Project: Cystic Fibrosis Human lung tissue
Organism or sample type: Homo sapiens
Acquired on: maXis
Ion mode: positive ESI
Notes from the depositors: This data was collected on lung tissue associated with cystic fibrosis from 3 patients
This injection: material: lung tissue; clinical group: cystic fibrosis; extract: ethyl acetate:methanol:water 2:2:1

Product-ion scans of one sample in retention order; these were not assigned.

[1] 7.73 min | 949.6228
520.319;36
518.321;155
498.340;95
497.341;327
496.338;999
478.325;97
459.249;82
313.271;44
184.073;321
146.983;43
104.107;172

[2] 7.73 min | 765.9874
763.486;51
762.978;41
520.332;73
519.328;340
518.321;999
515.322;32
461.254;41
460.250;155
459.246;470
184.072;37
146.981;66
104.106;190

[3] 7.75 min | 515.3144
515.311;81
460.252;163
459.248;999
415.228;60
409.493;26
314.276;48
313.272;232
176.990;57
146.981;232
104.106;245

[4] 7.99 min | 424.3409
424.339;999
144.098;36

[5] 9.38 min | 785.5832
785.585;184
783.573;57
782.557;79
650.863;46
185.079;72
184.072;999
174.952;58
146.978;37

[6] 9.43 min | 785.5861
785.582;180
783.564;56
782.558;95
781.549;89
239.227;21
200.946;25
186.076;32
185.075;80
184.073;999
174.952;42
147.985;39
146.983;91

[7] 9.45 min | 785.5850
785.586;215
783.577;58
782.557;76
781.549;82
780.558;28
729.478;26
599.481;29
310.926;63
279.260;37
186.073;40
185.076;76
184.073;999
174.955;32
146.982;61

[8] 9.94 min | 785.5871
785.587;135
783.564;33
782.562;63
781.553;49
186.079;27
185.077;66
184.073;999
146.982;70

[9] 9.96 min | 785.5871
785.588;239
783.559;35
782.558;94
781.554;73
729.482;31
598.497;22
185.077;71
184.073;999
146.981;66
124.998;28

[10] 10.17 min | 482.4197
482.421;999
480.403;43
423.347;30
144.100;32

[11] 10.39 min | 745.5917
745.594;105
743.558;104
742.539;129
185.075;69
184.073;999
146.981;76

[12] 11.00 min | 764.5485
762.505;32
761.577;34
760.572;45
627.534;34
216.938;28
186.077;29
185.074;40
184.073;999
125.000;45

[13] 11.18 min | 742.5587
742.556;337
740.555;55
738.536;54
684.456;22
683.468;39
604.521;29
603.529;48
537.485;44
280.270;23
265.252;21
185.075;40
184.073;999
146.980;183
124.998;46

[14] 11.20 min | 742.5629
742.563;251
740.550;111
739.544;37
604.542;26
603.533;37
559.463;40
538.487;26
537.493;42
502.335;20
225.217;23
185.078;35
184.073;999
146.982;118
124.998;39

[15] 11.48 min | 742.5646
742.565;126
740.548;181
605.536;25
603.527;80
540.881;48
404.909;30
336.931;25
200.950;43
186.081;26
185.073;48
184.072;999
146.982;62
125.000;39
123.114;30

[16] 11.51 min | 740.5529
740.545;339
681.482;67
603.535;108
535.521;81
226.952;58
185.076;55
184.072;999
146.983;115

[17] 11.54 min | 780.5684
780.566;156
778.527;75
768.564;55
597.458;101
294.314;75
185.079;71
184.071;999
146.983;92
124.999;54

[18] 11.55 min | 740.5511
740.552;278
738.540;52
681.491;62
604.521;62
603.536;80
540.874;78
404.907;60
336.929;69
200.952;104
184.071;999
146.982;104

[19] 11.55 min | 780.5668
780.576;161
778.524;112
575.489;54
184.073;999
146.981;154
104.109;74

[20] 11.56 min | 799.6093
797.625;135
797.528;46
796.611;195
796.520;70
795.604;91
794.598;26
740.548;27
413.257;31
186.079;35
185.075;49
184.072;999
146.983;67

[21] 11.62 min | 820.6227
820.622;360
818.611;130
817.588;123
816.587;49
635.531;49
185.080;59
184.073;999
146.981;147
125.001;86

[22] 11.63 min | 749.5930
749.586;74
747.586;92
746.582;133
745.594;74
611.528;22
392.290;37
361.273;101
294.315;28
186.077;70
185.078;153
184.074;999
124.999;38
98.983;29

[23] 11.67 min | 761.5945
759.571;123
758.565;137
757.550;141
756.558;44
200.950;55
185.076;76
184.073;999
146.982;115
125.001;61

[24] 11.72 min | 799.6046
797.622;159
796.612;257
796.603;345
796.538;99
795.597;91
756.536;64
573.484;58
186.080;56
185.985;55
185.075;140
184.074;999
146.984;155
125.000;75

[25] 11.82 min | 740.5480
740.541;82
738.586;80
737.575;182
736.577;342
734.576;85
514.884;55
186.076;97
185.074;299
184.073;999
146.985;112
124.997;61

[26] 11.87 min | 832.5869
832.589;999
773.518;96
651.520;66
650.524;254
649.520;264
628.546;62
627.534;66
341.307;130
184.073;684
146.981;443
125.001;52

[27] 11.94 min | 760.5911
760.591;528
757.559;28
185.077;66
184.075;999
125.002;30

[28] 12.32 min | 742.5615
742.563;156
734.571;66
726.508;72
701.484;55
700.486;46
597.490;71
551.496;63
550.487;142
549.487;101
195.002;190
185.075;58
184.073;999
146.977;62
124.997;83

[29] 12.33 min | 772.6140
772.616;65
770.607;86
769.584;60
768.594;48
761.582;40
760.582;118
756.549;96
734.561;48
629.554;36
599.491;37
577.516;32
195.001;40
185.075;102
184.072;999
146.981;120

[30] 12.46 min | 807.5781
807.581;54
805.549;43
804.553;103
803.541;67
782.566;79
750.511;50
749.516;65
627.512;47
626.529;61
625.521;176
604.525;56
603.533;50
185.077;147
184.074;999
146.984;117

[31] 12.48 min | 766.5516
763.594;172
762.589;457
757.552;59
756.559;120
726.494;55
599.490;80
577.517;80
576.510;172
575.507;240
339.288;54
198.973;69
195.001;159
186.074;146
185.076;110
184.073;999
146.981;173
125.000;63

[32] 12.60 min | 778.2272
776.530;45
768.579;28
760.576;23
754.540;22
723.493;51
599.498;40
577.518;29
371.101;24
185.076;30
184.073;999
146.979;69

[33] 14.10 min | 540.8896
537.575;41
522.508;67
521.513;293
520.506;360
503.500;49
502.496;92
490.501;43
404.917;59
336.927;146
283.285;40
282.277;88
265.272;178
264.268;999
252.270;72
200.952;93

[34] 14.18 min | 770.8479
768.572;222
756.536;51
709.499;46
634.865;89
627.527;76
626.516;73
599.499;56
578.515;66
574.497;54
566.892;112
498.899;71
430.913;102
362.925;116
226.950;350
195.004;56
184.073;999
158.963;110
146.981;86

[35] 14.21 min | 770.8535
768.565;284
767.535;41
762.621;41
756.561;77
725.557;61
634.872;69
626.530;79
625.517;90
578.508;40
566.880;173
498.892;137
430.918;75
362.927;118
226.949;291
185.074;61
184.073;999
158.961;107
146.981;142
125.002;62

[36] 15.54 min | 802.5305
802.527;101
800.635;58
746.455;53
745.463;54
726.562;55
621.486;57
619.457;79
600.496;64
599.504;50
465.224;74
184.073;999
146.982;120
124.995;55

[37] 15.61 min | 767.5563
767.560;78
765.561;214
764.552;296
763.578;55
756.559;67
726.541;74
725.563;85
709.497;97
666.484;74
625.526;101
542.494;74
185.072;135
184.073;999
146.981;72

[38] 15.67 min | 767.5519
765.556;85
764.559;151
760.581;107
757.548;44
756.548;97
752.527;60
726.562;46
725.554;33
719.457;48
623.496;35
595.476;68
185.073;121
184.073;999
146.980;123

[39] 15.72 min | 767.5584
767.559;68
765.554;73
764.556;100
763.602;42
760.573;50
756.564;43
752.516;43
726.547;66
725.565;84
666.486;43
583.472;37
185.076;140
184.074;999
146.982;55

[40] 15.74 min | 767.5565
767.545;42
765.561;62
764.556;68
756.562;62
726.550;37
725.547;70
705.580;53
693.458;40
626.515;57
621.485;61
595.470;70
584.485;37
542.493;36
186.084;53
185.076;68
184.073;999
146.982;72

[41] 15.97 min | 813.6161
813.627;28
811.598;155
810.591;206
809.589;264
804.550;33
621.496;34
186.080;61
185.075;214
184.074;999
146.981;46
124.999;32

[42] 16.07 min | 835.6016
835.603;377
833.587;73
832.572;297
831.568;195
782.578;53
649.502;62
184.072;999
146.982;102
125.000;59

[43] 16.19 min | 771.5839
769.561;62
768.580;81
755.551;83
754.535;181
733.555;86
732.549;136
728.529;56
621.481;60
545.452;45
185.075;113
184.073;999
167.976;57
146.983;214
125.000;91

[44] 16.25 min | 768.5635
766.565;86
756.544;60
755.549;56
754.532;206
735.568;42
734.542;42
733.559;53
732.554;86
729.526;61
728.514;108
707.542;68
706.524;35
621.491;36
578.524;43
549.486;36
265.247;59
185.077;131
184.073;999
146.982;173

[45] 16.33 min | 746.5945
746.601;198
744.588;68
744.545;109
744.495;63
743.564;56
735.561;67
734.556;50
733.551;142
732.544;368
729.527;45
728.524;45
707.540;68
706.537;52
695.458;46
572.477;40
549.479;79
184.072;999
146.980;82
124.997;42

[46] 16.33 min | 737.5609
735.565;101
734.558;338
733.555;263
186.077;54
185.076;177
184.073;999
124.999;52

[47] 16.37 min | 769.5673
767.596;63
761.590;46
758.570;44
756.542;53
755.537;107
754.542;181
733.562;93
732.550;99
728.523;95
575.508;46
571.480;46
549.476;49
185.075;130
184.074;999
146.981;245

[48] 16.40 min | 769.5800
769.570;52
767.592;41
766.559;59
758.555;46
755.542;68
754.539;247
733.541;61
732.559;90
728.526;41
706.543;46
628.528;35
599.525;39
597.495;34
549.493;32
185.079;66
184.073;999
167.979;52
146.981;115
125.002;57

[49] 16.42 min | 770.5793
770.569;151
768.596;109
768.556;77
755.535;169
754.541;267
734.584;72
733.556;66
732.549;157
728.517;90
621.488;55
549.472;88
439.220;62
185.078;98
184.074;999
146.981;335

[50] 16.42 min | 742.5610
742.563;76
740.563;80
733.554;162
732.553;259
729.521;58
728.515;119
725.566;71
695.470;52
571.464;50
550.502;55
549.485;59
200.953;66
184.074;999
146.983;236

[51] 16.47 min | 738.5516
736.577;156
735.568;285
734.566;553
728.531;102
361.276;82
187.079;50
186.078;257
185.078;232
184.074;999
146.986;162
125.001;114

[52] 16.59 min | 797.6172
797.616;113
795.592;176
795.545;77
794.595;98
781.538;65
780.540;178
758.569;105
755.543;53
754.522;55
729.520;81
606.552;55
605.547;54
575.493;69
247.241;80
195.003;106
185.079;105
184.072;999
166.064;62
146.982;240
104.103;105

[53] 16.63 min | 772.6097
770.606;84
770.529;57
761.591;69
760.575;82
759.571;177
758.564;267
755.544;109
754.540;156
732.553;109
721.474;53
597.477;61
576.498;49
575.500;61
571.459;50
549.516;59
185.075;163
184.073;999
146.981;310
125.000;82

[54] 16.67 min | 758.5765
758.576;522
185.078;95
184.076;999
125.001;45

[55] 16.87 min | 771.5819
771.577;54
769.575;58
768.582;134
767.572;127
760.578;54
759.566;86
758.568;137
755.543;48
754.541;68
734.564;30
733.553;67
732.551;59
721.475;31
627.535;33
597.487;79
575.500;29
226.946;35
186.076;37
185.075;211
184.073;999
146.982;181
124.999;46

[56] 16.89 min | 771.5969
771.604;28
769.569;46
768.568;166
767.577;182
759.567;88
758.565;163
755.540;34
754.538;71
732.541;54
729.463;31
598.489;43
597.464;27
465.238;31
186.076;39
185.074;192
184.073;999
166.057;30
164.008;47
146.980;202
124.999;29
120.964;35

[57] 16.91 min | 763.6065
763.615;29
761.580;94
760.581;196
759.574;225
186.080;45
185.077;117
184.074;999
125.001;46

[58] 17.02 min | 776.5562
776.548;168
774.597;309
758.573;148
754.536;163
744.591;114
721.484;172
635.532;128
597.485;586
575.498;366
549.482;152
465.238;115
392.293;155
239.240;116
184.073;945
146.980;999
